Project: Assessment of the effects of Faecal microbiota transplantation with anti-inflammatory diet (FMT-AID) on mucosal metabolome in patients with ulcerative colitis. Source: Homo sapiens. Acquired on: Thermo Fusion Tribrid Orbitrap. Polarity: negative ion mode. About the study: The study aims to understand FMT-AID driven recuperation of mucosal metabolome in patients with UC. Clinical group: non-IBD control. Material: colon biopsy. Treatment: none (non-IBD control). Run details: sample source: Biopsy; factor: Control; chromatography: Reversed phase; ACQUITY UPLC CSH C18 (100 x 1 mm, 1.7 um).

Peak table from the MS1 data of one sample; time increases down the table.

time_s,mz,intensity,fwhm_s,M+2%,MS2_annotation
68,153.869,1.6e5,27,-,
68,155.866,1.1e5,25,-,
70,197.022,4.4e5,44,-,
70,156.925,1.0e5,44,-,
72,92.928,1.0e5,30,-,
75,91.004,3.2e6,7,-,
75,116.928,8.4e5,39,-,
75,185.022,6.1e5,50,-,C4H10O6P-
77,199.038,4.8e5,53,-,
79,146.983,1.3e5,27,-,
81,89.024,3.7e6,20,-,C3H5O3-
82,91.004,3.8e6,20,-,
86,96.969,3.1e6,7,-,H2O4P-
90,89.024,3.3e6,7,-,
91,96.969,2.7e6,12,-,H2O4P-
91,213.889,4.5e5,11,61,
91,157.012,1.3e5,12,-,
91,164.957,1.2e5,23,-,
91,174.041,1.2e5,16,-,
93,322.045,3.6e5,16,-,
97,91.004,4.3e6,16,-,
98,346.056,2.1e5,20,-,C10H13N5O7P-
100,221.852,4.7e5,27,98,
102,96.960,4.1e5,51,-,
102,167.021,2.9e5,11,-,C5H3N4O3-
102,225.846,1.5e5,27,-,
102,220.855,1.2e5,27,-,
104,323.029,2.4e5,71,-,
104,217.866,1.2e5,28,-,
106,205.840,6.1e5,30,96,
106,209.834,1.9e5,34,-,
106,164.927,1.6e5,32,-,
106,225.897,1.5e5,34,-,
106,102.957,1.3e5,41,-,
109,128.035,2.0e6,7,-,
109,135.031,1.2e6,11,-,C5H3N4O-
111,215.869,1.8e5,28,-,
113,116.928,9.6e5,14,-,
113,218.817,1.9e5,21,-,
113,220.814,1.9e5,21,-,
114,255.822,4.6e5,30,-,
114,257.819,4.5e5,32,-,
114,288.877,1.7e5,11,-,
114,290.874,1.6e5,11,-,
114,185.994,1.6e5,14,33,
114,259.816,1.5e5,32,-,
116,128.035,3.2e6,12,1,
118,196.023,1.5e5,16,-,
118,281.036,1.3e5,30,-,
120,135.031,4.8e5,14,-,C5H3N4O-
123,115.004,7.8e5,7,-,
127,91.004,4.9e6,34,-,
127,89.024,1.6e6,21,-,C3H5O3-
127,75.009,7.1e5,62,-,
129,116.928,1.2e6,34,-,
129,112.985,6.9e5,18,-,
129,160.935,3.0e5,89,-,
129,225.017,2.1e5,14,-,
130,115.004,1.1e6,21,1,C4H3O4-
130,117.019,4.3e5,21,-,
132,151.026,2.3e6,12,1,
132,182.991,1.4e5,27,-,
136,219.014,1.1e5,16,-,C6H4N4NaO4-
145,91.003,5.1e6,30,-,
145,89.024,1.6e6,34,-,
145,75.009,7.6e5,21,-,
145,350.109,4.2e5,62,-,C13H20NO10-
146,116.928,1.1e6,11,-,
146,248.054,1.1e5,14,-,C10H11NNaO5-
148,89.024,1.6e6,9,-,
150,130.051,2.5e5,20,-,C5H8NO3-
153,306.058,6.4e5,20,2,
155,289.068,2.0e6,18,1,
155,243.062,1.6e6,18,1,
155,302.045,3.4e5,20,5,
155,311.050,1.5e5,16,-,
162,89.024,1.5e6,18,-,
164,105.019,1.7e5,130,-,C3H5O4-
168,91.004,5.1e6,11,-,
168,89.024,1.6e6,11,-,
171,112.985,8.5e5,48,-,
171,207.931,3.1e5,64,-,
173,75.009,8.0e5,20,-,
175,335.061,2.0e5,30,-,
175,282.085,1.6e5,48,-,Guanosine; C10H13N5O5 [M-H]-
177,267.074,1.9e6,43,1,
177,103.040,2.3e5,18,-,C4H7O3-
185,75.009,7.4e5,7,-,
187,91.003,5.2e6,27,-,
194,91.004,5.1e6,7,-,
194,611.145,1.2e5,18,-,
198,116.928,1.2e6,46,-,
198,343.995,2.7e5,282,-,
198,239.903,1.2e5,337,-,
200,91.003,5.3e6,14,-,
203,89.024,1.6e6,37,-,
203,347.040,3.4e5,146,-,Inosine-5'-monophosphate; C10H13N4O8P [M-H]-
207,145.931,1.2e5,348,-,
208,89.024,1.5e6,9,-,
208,320.062,3.5e5,57,-,C11H14NO10-
